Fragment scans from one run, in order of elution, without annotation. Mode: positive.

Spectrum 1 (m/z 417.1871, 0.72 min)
m/z (Th),INTENSITY [%]
146.096,5
147.102,7
148.112,100
149.116,9
164.107,5
175.123,14
176.106,20
192.101,5
256.136,5
315.133,9
345.146,7
363.157,10
381.165,7

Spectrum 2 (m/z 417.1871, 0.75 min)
m/z (Th),INTENSITY [%]
120.079,5
134.096,9
146.097,5
147.104,7
148.111,100
149.115,12
164.108,5
175.121,16
176.106,21
177.108,5
191.117,5
192.099,5
226.120,5
238.114,4
256.135,4
315.133,12
315.180,4
333.143,4
335.161,4
345.145,9
363.153,8
381.166,11
415.206,6

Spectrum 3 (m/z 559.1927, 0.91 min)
m/z (Th),INTENSITY [%]
146.059,11
188.070,100
189.074,12
205.097,28
206.099,4

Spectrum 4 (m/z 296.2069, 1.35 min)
m/z (Th),INTENSITY [%]
135.092,10
136.072,10
136.098,6
146.074,6
147.089,11
150.116,14
159.095,7
162.115,7
163.123,65
175.122,6
177.104,6
177.138,7
191.119,11
191.156,7
201.139,9
206.119,8
219.114,8
219.150,26
220.148,6
232.097,9
237.159,100
238.156,6
244.110,7
261.167,13
262.109,8
294.139,6
294.165,7
296.207,32

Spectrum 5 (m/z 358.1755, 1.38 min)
m/z (Th),INTENSITY [%]
108.045,5
120.081,5
127.037,7
144.080,100
145.081,12
180.100,5
213.102,5
226.099,6
232.102,9
233.090,5
251.075,8
252.118,5
269.130,20
271.126,5
298.164,6
314.147,5
358.177,6

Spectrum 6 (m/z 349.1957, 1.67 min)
m/z (Th),INTENSITY [%]
123.042,13
138.056,11
149.108,5
151.074,41
152.074,6
161.106,13
162.114,6
163.125,5
166.049,6
173.110,4
200.088,5
220.110,7
222.109,16
244.137,9
248.093,4
287.147,21
288.149,8
290.149,100
291.153,22
308.184,5
332.168,9
347.119,8
347.156,10
349.195,25

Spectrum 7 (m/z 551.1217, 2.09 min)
m/z (Th),INTENSITY [%]
135.043,5
145.027,7
163.037,100
164.041,15
231.016,5
249.026,5
273.026,4
393.048,8
405.068,6
411.059,18
412.065,6
429.070,17

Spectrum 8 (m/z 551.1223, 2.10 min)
m/z (Th),INTENSITY [%]
135.044,9
145.028,7
163.038,100
164.040,10
249.028,5
273.029,9
374.075,4
393.052,7
405.069,5
411.059,17
429.070,23
447.078,5

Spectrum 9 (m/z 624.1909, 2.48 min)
m/z (Th),INTENSITY [%]
177.053,19
477.988,4
540.004,10
622.027,100

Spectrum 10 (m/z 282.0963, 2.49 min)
m/z (Th),INTENSITY [%]
103.054,12
111.042,6
118.064,5
120.080,100
121.082,9
122.094,6
124.038,4
127.040,7
131.047,19
134.095,21
135.092,7
145.027,12
146.058,4
147.093,4
149.106,6
161.102,5
166.086,6
177.055,21
177.135,7
190.087,6
191.119,5
194.109,4
219.114,5
221.079,31
222.107,5
263.174,5
280.128,5

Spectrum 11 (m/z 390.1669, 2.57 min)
m/z (Th),INTENSITY [%]
84.044,21
120.079,8
123.043,47
130.048,17
136.075,8
147.087,8
155.114,10
165.054,16
179.014,66
193.122,8
221.028,11
222.110,100
223.112,13
252.066,10
254.083,14
278.083,11
292.100,7
293.184,14
309.127,7
310.211,29
311.216,10
336.188,11
366.180,11
370.178,12
371.174,10
387.205,9
388.186,18
390.170,8

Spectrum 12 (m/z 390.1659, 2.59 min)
m/z (Th),INTENSITY [%]
103.052,7
105.069,25
120.080,100
121.081,11
123.043,19
127.038,6
130.046,15
163.094,6
164.069,10
165.053,8
166.085,45
167.088,11
179.013,14
191.078,6
194.086,6
222.111,41
227.121,6
244.113,6
253.156,8
271.147,6
301.154,6
310.212,6
370.176,11
371.180,10
372.151,6
375.164,7
387.199,6
388.199,17

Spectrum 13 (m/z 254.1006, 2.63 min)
m/z (Th),INTENSITY [%]
110.061,9
120.079,9
135.089,16
136.074,9
138.059,5
138.089,5
146.059,9
146.084,5
147.089,7
148.076,7
155.052,5
159.087,5
164.068,13
167.072,5
173.103,7
189.137,100
190.142,6
192.065,16
208.097,7
235.142,36
236.143,10
252.193,5

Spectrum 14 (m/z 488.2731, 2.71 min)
m/z (Th),INTENSITY [%]
123.043,8
165.053,9
175.086,7
191.080,100
192.083,11
222.111,81
223.113,13
236.127,19
267.169,5
289.115,6
307.127,51
307.201,5
308.130,8
325.137,73
326.141,13
488.273,54

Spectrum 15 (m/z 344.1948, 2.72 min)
m/z (Th),INTENSITY [%]
123.043,10
134.092,8
138.056,6
138.089,12
147.092,8
165.101,11
166.084,8
180.106,7
193.092,12
208.096,12
210.115,7
212.090,7
213.100,6
216.090,6
222.076,6
226.098,8
235.103,15
236.088,12
239.101,24
257.090,7
260.090,12
265.117,9
278.103,12
287.141,9
325.155,10
327.155,7
342.180,12
344.196,100

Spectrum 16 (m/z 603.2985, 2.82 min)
m/z (Th),INTENSITY [%]
111.045,5
157.134,7
165.054,7
222.110,100
223.118,12
253.117,4
283.139,4
293.183,17
305.111,4
321.180,8
377.253,8
395.265,5
408.167,4
418.156,4
424.187,4
428.170,4
474.263,6
510.221,4
531.321,5
542.280,5
559.310,75
560.314,29
584.180,5
600.225,7
600.274,6
601.247,19

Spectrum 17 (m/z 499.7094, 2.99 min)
m/z (Th),INTENSITY [%]
84.043,10
123.042,72
124.047,6
129.063,4
129.137,5
130.048,20
137.059,4
163.036,6
165.053,14
179.014,45
195.008,5
221.025,7
222.111,100
223.114,12
278.082,6
293.185,56
294.144,6
294.188,12
349.154,8
354.155,5
375.162,6
376.169,10
436.194,5
462.195,7
463.202,16
463.703,7
464.206,5

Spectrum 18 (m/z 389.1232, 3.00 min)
m/z (Th),INTENSITY [%]
84.044,55
112.038,9
129.065,10
130.048,100
153.064,9
177.031,16
181.059,8
182.025,11
196.054,16
196.970,9
199.069,14
213.997,42
222.069,24
223.074,9
224.072,10
238.087,32
241.033,57
242.036,9
252.049,9
253.034,50
254.037,9
257.075,12
270.059,35
336.070,10
340.106,9
355.076,52
356.075,11
373.086,10

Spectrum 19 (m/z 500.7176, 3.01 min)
m/z (Th),INTENSITY [%]
84.043,11
123.043,98
124.046,7
129.137,9
130.048,29
137.057,8
165.052,15
179.014,29
195.010,10
222.110,100
223.112,19
254.082,18
278.082,20
293.184,55
294.146,10
294.184,9
345.656,6
349.155,23
354.158,9
376.172,7
376.674,7
398.139,7
436.200,10
462.197,7
463.200,15
463.700,7
498.221,10
499.204,6

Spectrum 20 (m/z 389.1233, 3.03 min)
m/z (Th),INTENSITY [%]
84.044,70
112.037,10
129.064,11
130.048,100
131.048,10
153.064,10
155.079,11
177.030,12
181.058,10
182.024,13
196.054,15
196.973,9
199.069,17
209.007,8
213.998,40
220.054,8
221.060,11
222.069,26
224.069,12
238.088,37
241.034,62
243.032,9
252.049,11
253.033,50
254.039,11
270.059,37
336.069,11
355.076,36

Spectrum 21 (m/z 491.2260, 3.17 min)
m/z (Th),INTENSITY [%]
123.042,47
124.045,6
130.047,7
136.076,4
145.058,4
147.043,6
165.053,22
178.082,4
222.111,100
223.115,11
236.125,6
251.139,5
272.140,5
293.182,20
294.187,9
310.211,6
363.165,5
466.216,6
473.246,5
488.215,5
489.222,10
489.262,6

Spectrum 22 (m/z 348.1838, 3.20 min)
m/z (Th),INTENSITY [%]
112.111,5
123.043,100
124.046,8
129.137,5
137.057,5
165.053,11
222.110,78
223.113,9
293.183,29
294.187,4

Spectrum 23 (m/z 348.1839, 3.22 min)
m/z (Th),INTENSITY [%]
112.111,5
123.042,100
124.046,7
129.137,5
137.058,5
165.053,11
222.110,70
223.113,9
293.184,22

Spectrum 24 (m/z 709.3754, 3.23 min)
m/z (Th),INTENSITY [%]
222.110,32
223.114,5
236.126,2
293.184,5
307.202,5
457.230,6
488.274,6
489.279,2
545.326,2
709.377,100

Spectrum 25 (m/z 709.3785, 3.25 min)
m/z (Th),INTENSITY [%]
130.049,5
145.027,8
145.056,4
177.052,11
220.102,4
222.110,39
223.113,5
225.085,4
236.129,5
262.109,4
291.164,4
293.180,8
307.196,10
320.107,5
384.150,4
398.152,4
399.156,4
457.229,6
488.262,5
500.280,7
531.240,4
545.199,4
546.227,4
706.265,6
706.320,6
707.357,32
709.377,100

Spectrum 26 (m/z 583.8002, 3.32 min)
m/z (Th),INTENSITY [%]
123.042,12
165.052,9
222.110,100
223.114,11
236.125,6
293.183,18
294.187,6
347.179,5
382.710,14
383.218,5
457.724,9
458.229,7
501.776,4
583.801,84

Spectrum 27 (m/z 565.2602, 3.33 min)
m/z (Th),INTENSITY [%]
123.043,39
129.137,4
130.048,7
137.060,6
155.079,5
163.038,4
165.053,8
222.110,100
223.112,14
293.183,43
294.189,7
509.248,5
521.911,5
531.313,15
532.318,7
539.912,5
540.249,5
563.246,5

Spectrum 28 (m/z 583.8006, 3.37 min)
m/z (Th),INTENSITY [%]
123.044,6
163.035,4
165.054,9
222.110,100
223.113,17
293.184,13
382.713,9
457.727,12
458.229,7
583.801,66

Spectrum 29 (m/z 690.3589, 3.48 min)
m/z (Th),INTENSITY [%]
123.043,10
129.101,13
130.048,9
147.077,9
165.052,9
183.151,7
221.125,8
222.110,100
223.113,8
230.077,10
277.213,10
293.183,46
294.186,11
295.223,21
313.236,10
325.141,12
326.166,15
382.127,7
458.231,11
492.258,7
492.753,8
493.260,12
493.768,12
529.268,7
531.312,27
603.326,8
649.304,7
685.846,7

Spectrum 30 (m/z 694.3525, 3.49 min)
m/z (Th),INTENSITY [%]
123.042,3
222.110,69
223.114,10
293.183,27
294.189,6
457.232,4
457.726,6
458.227,4
493.264,9
493.764,9
531.310,5
603.321,4
694.352,100

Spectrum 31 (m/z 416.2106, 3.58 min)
m/z (Th),INTENSITY [%]
91.053,11
112.112,14
119.048,10
123.042,33
136.079,5
137.058,100
138.061,12
165.052,7
221.131,9
222.110,96
223.114,10
293.185,31
413.325,10
414.330,6

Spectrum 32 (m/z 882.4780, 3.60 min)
m/z (Th),INTENSITY [%]
129.099,1
211.140,1
300.119,1
371.154,1
472.202,1
484.236,1
567.270,1
762.400,1
828.912,1
882.480,100

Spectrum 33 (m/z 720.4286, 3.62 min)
m/z (Th),INTENSITY [%]
129.101,1
177.054,1
222.112,2
247.036,1
293.184,1
367.153,1
468.116,1
541.299,1
559.310,1
583.296,1
718.214,1
718.277,1
718.351,1
720.428,100

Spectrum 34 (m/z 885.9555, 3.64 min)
m/z (Th),INTENSITY [%]
120.079,21
129.101,17
177.051,18
453.172,46
454.173,23
828.902,19
882.347,29
882.482,100
883.492,63
884.320,21
884.404,19

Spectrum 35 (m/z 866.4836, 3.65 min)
m/z (Th),INTENSITY [%]
159.089,1
866.484,100

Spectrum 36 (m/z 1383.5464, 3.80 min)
m/z (Th),INTENSITY [%]
110.070,4
221.099,15
222.105,4
249.095,29
250.094,6
292.138,8
318.140,4
320.132,25
321.132,6
435.159,100
435.217,9
436.161,26
437.164,7
492.242,6
532.211,5
617.306,6
645.291,5
725.315,8
1037.670,4
1037.911,4
1038.163,4
1358.543,5
1377.540,8
1383.545,63

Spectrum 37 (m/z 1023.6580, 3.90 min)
m/z (Th),INTENSITY [%]
110.070,10
120.079,8
130.062,14
136.073,6
159.090,27
166.058,5
176.079,5
183.147,8
221.101,61
222.104,8
233.128,4
249.096,100
250.098,13
281.146,8
292.134,6
320.132,32
321.141,7
378.200,10
435.160,71
436.161,18
1016.646,5
1018.903,5
1019.156,11
1019.402,11
1019.653,8
1019.909,8
1020.406,4
1023.659,84

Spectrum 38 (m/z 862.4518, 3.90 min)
m/z (Th),INTENSITY [%]
72.079,2
110.069,3
120.078,2
129.102,2
132.082,2
134.042,2
136.071,2
159.089,2
221.097,2
222.110,3
249.096,2
293.186,3
368.136,2
384.178,2
435.153,4
695.356,3
696.362,3
697.307,2
858.430,7
859.365,5
859.431,14
860.340,3
860.443,5
862.453,100

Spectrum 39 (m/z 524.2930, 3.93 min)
m/z (Th),INTENSITY [%]
85.028,9
129.053,10
145.047,8
147.063,5
396.325,5
398.339,100
399.342,30
400.344,6

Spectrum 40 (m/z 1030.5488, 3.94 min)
m/z (Th),INTENSITY [%]
129.054,1
159.089,1
249.098,3
869.480,1
1026.544,1
1027.160,1
1028.412,1
1028.537,9
1030.550,100

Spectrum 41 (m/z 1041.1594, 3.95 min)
m/z (Th),INTENSITY [%]
110.070,25
120.079,22
130.064,28
136.073,10
155.079,16
159.090,43
175.106,21
233.126,19
261.122,12
318.141,13
324.128,14
349.160,18
377.154,56
378.158,12
420.196,10
435.221,14
448.191,32
449.191,9
492.243,9
563.216,100
564.220,26
990.383,10
990.637,15
990.889,10
1022.404,13
1022.652,13
1022.904,10
1041.161,75

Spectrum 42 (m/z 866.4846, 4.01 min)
m/z (Th),INTENSITY [%]
866.484,100

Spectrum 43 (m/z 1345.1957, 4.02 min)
m/z (Th),INTENSITY [%]
130.064,8
141.065,5
155.077,8
175.111,6
221.102,18
233.121,6
249.096,43
261.123,5
318.146,9
320.135,34
435.159,100
435.215,11
436.159,28
617.289,5
645.298,10
866.479,10
867.488,7
1281.525,5
1320.508,9
1339.518,5
1340.184,8
1345.193,44

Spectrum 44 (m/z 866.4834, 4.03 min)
m/z (Th),INTENSITY [%]
866.484,100

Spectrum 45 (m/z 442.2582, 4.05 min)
m/z (Th),INTENSITY [%]
85.028,5
398.339,100
399.342,29
400.345,4

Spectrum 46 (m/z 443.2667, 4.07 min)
m/z (Th),INTENSITY [%]
85.029,7
398.339,100
399.341,30
400.349,6

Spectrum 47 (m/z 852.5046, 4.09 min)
m/z (Th),INTENSITY [%]
850.489,6
852.505,100

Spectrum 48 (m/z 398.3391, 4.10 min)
m/z (Th),INTENSITY [%]
396.323,2
398.339,100

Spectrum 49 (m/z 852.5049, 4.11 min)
m/z (Th),INTENSITY [%]
850.490,1
852.505,100

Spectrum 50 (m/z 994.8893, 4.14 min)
m/z (Th),INTENSITY [%]
110.070,9
120.079,19
129.102,7
130.063,29
136.074,14
155.080,22
159.089,52
166.058,7
204.078,7
221.102,59
233.125,13
249.096,94
250.099,12
261.121,11
281.147,18
290.147,8
292.134,7
309.159,8
318.143,9
320.133,35
378.200,30
435.158,100
435.215,14
436.163,26
532.209,10
617.301,7
958.360,6
994.890,41

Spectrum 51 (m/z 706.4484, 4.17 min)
m/z (Th),INTENSITY [%]
704.433,1
706.448,100

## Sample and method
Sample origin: Solanum tuberosum
Acquired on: maXis
Preparation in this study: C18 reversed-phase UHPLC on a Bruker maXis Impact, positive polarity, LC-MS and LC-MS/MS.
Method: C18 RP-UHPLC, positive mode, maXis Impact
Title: Food potato 2018
